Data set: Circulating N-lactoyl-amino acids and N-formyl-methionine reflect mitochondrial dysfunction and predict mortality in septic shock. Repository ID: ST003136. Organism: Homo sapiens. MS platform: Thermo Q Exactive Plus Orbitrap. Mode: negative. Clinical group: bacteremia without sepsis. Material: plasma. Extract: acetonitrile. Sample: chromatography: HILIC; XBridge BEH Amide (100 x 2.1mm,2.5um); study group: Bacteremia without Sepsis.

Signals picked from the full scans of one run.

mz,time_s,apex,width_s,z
78.959,721,4.4e5,20,-
191.011,723,6.0e4,43,-
234.914,729,1.1e5,212,-
330.902,729,5.2e4,134,-
103.040,734,5.5e5,474,-
174.947,734,5.3e5,105,-
78.959,734,4.2e5,28,-
92.035,735,7.4e5,347,-
91.030,747,1.2e5,14,-
312.891,747,5.7e4,119,-
77.016,752,3.8e4,425,-
191.012,764,4.7e4,54,-
191.011,777,3.1e4,45,-
91.030,779,1.1e5,11,-
172.952,779,3.7e4,11,-
91.030,788,1.0e5,7,-
172.950,789,3.5e4,91,-
173.957,796,5.0e5,234,-
91.030,796,1.1e5,8,-
91.030,804,1.3e5,12,-
255.881,805,2.9e4,91,-
172.950,806,3.9e4,33,-
91.030,812,1.2e5,5,-
91.030,817,1.3e5,12,-
273.891,818,6.5e4,109,-
117.019,818,6.0e4,11,-
172.951,819,4.1e4,41,-
234.976,833,2.1e5,127,-
236.971,833,6.4e4,89,-
92.975,840,3.2e4,477,-
467.141,846,7.0e4,9,1
364.889,846,5.5e4,114,-
130.061,846,4.1e4,327,-
371.868,846,2.9e4,94,-
293.176,847,4.4e5,9,1
91.030,848,2.6e5,24,-
222.968,850,5.8e4,105,-
185.155,850,3.0e4,13,-
199.170,851,9.5e4,7,-
265.148,852,1.7e5,4,-
297.153,852,6.3e4,5,-
246.958,852,4.3e4,177,-
271.228,852,4.1e4,8,-
325.185,854,2.4e5,5,-
311.169,854,2.0e5,5,-
227.202,854,1.3e5,5,-
241.218,854,7.3e4,4,-
299.260,854,4.2e4,7,-
297.244,854,4.0e4,7,-
339.200,855,1.1e5,5,-
120.057,855,1.1e5,16,-
281.249,855,8.5e4,7,-
116.026,855,7.1e4,10,-
123.902,855,5.2e4,64,-
269.249,855,5.0e4,7,-
91.030,856,4.5e5,8,-
118.041,856,1.7e5,16,-
106.041,856,1.6e5,21,-
352.213,856,1.6e5,6,-
220.971,856,1.3e5,138,-
130.041,856,1.2e5,10,-
144.057,856,7.7e4,13,-
132.057,856,7.3e4,14,-
235.122,856,6.1e4,6,-
156.057,856,4.3e4,12,-
181.052,856,3.9e4,10,-
221.155,856,3.9e4,8,-
306.925,856,3.0e4,68,-
227.005,858,6.9e5,101,1
244.961,858,1.6e5,89,-
285.990,858,9.0e4,53,-
142.041,858,8.9e4,9,-
122.025,858,7.0e4,163,-
292.192,858,5.5e4,5,-
175.954,858,4.0e4,78,-
83.025,859,5.8e5,172,-
167.983,859,1.2e5,72,1
293.945,859,5.2e4,74,-
172.966,859,5.0e4,34,-
305.927,859,4.0e4,53,-
147.947,860,3.3e4,42,-
228.005,861,7.4e4,49,-
136.936,861,4.1e4,87,-
304.928,864,1.8e5,74,-
233.978,864,1.1e5,123,-
391.289,864,8.4e4,9,-
234.922,865,1.1e5,99,-
350.861,865,5.9e4,230,-
172.950,865,5.7e4,47,-
174.962,867,1.3e5,119,-
167.987,867,3.4e4,56,-
168.981,868,8.5e4,64,-
329.031,868,5.6e4,47,-
328.985,868,4.9e4,29,-
189.090,868,4.5e4,14,-
268.998,868,3.6e4,53,-
181.010,869,3.9e5,53,1
292.946,869,2.9e5,127,-
246.981,869,1.6e5,53,-
262.955,869,7.6e4,56,-
336.964,869,6.7e4,55,-
214.969,869,4.7e4,112,-
316.981,869,3.8e4,83,-
286.974,869,3.7e4,51,-
294.943,869,3.6e4,90,-
351.012,869,3.2e4,47,-
302.948,869,3.0e4,23,-
196.984,870,4.1e4,53,-
358.946,870,3.5e4,49,-
74.025,873,6.5e4,16,-
330.990,873,3.6e4,43,-
294.888,874,4.8e4,78,-
172.966,876,5.7e4,45,-
374.895,876,3.2e4,43,-
197.994,877,1.4e5,60,-
164.012,877,4.4e4,45,-
233.924,881,1.6e5,122,-
250.982,882,1.6e5,89,-
288.909,882,1.3e5,119,-
370.869,882,1.1e5,93,-
257.016,882,1.0e5,60,-
198.991,882,9.6e4,60,-
172.951,882,6.6e4,47,-
178.984,882,5.7e4,52,-
381.977,882,4.6e4,52,-
352.937,882,2.9e4,65,-
155.947,883,1.2e5,89,1
374.328,883,7.0e4,10,-
334.939,885,7.9e4,57,-
172.951,885,6.1e4,38,-
257.960,885,3.2e4,48,-
313.053,886,8.8e4,40,-
348.935,887,7.8e4,34,1
156.944,889,8.3e4,86,-
167.021,890,4.4e5,5,-
286.912,890,3.0e5,122,-
248.987,890,9.9e4,58,-
312.899,890,6.4e4,83,-
344.999,890,4.4e4,16,-
292.892,891,3.4e5,78,-
293.891,891,6.9e4,78,-
338.895,891,6.8e4,44,-
74.025,891,6.0e4,10,-
417.905,891,3.6e4,43,-
255.960,891,3.3e4,58,-
310.902,893,4.8e5,86,-
256.961,893,1.9e5,58,-
82.954,893,7.0e4,26,-
414.876,893,5.2e4,27,1
440.885,893,4.3e4,47,-
174.955,894,6.0e5,126,-
254.961,894,3.5e5,57,-
311.902,894,9.4e4,89,-
396.865,894,5.6e4,31,1
287.912,894,4.8e4,122,-
474.843,894,4.1e4,23,1
418.902,895,1.4e5,44,1
314.928,895,6.2e4,72,-
172.964,895,5.3e4,43,-
270.935,896,5.2e4,61,-
278.997,898,4.7e4,55,-
74.025,899,6.7e4,10,-
276.943,899,5.3e4,56,-
360.935,899,5.1e4,51,-
338.964,899,3.3e4,47,-
74.025,908,7.1e4,7,-
74.025,915,6.8e4,7,-
85.005,928,7.5e5,24,-
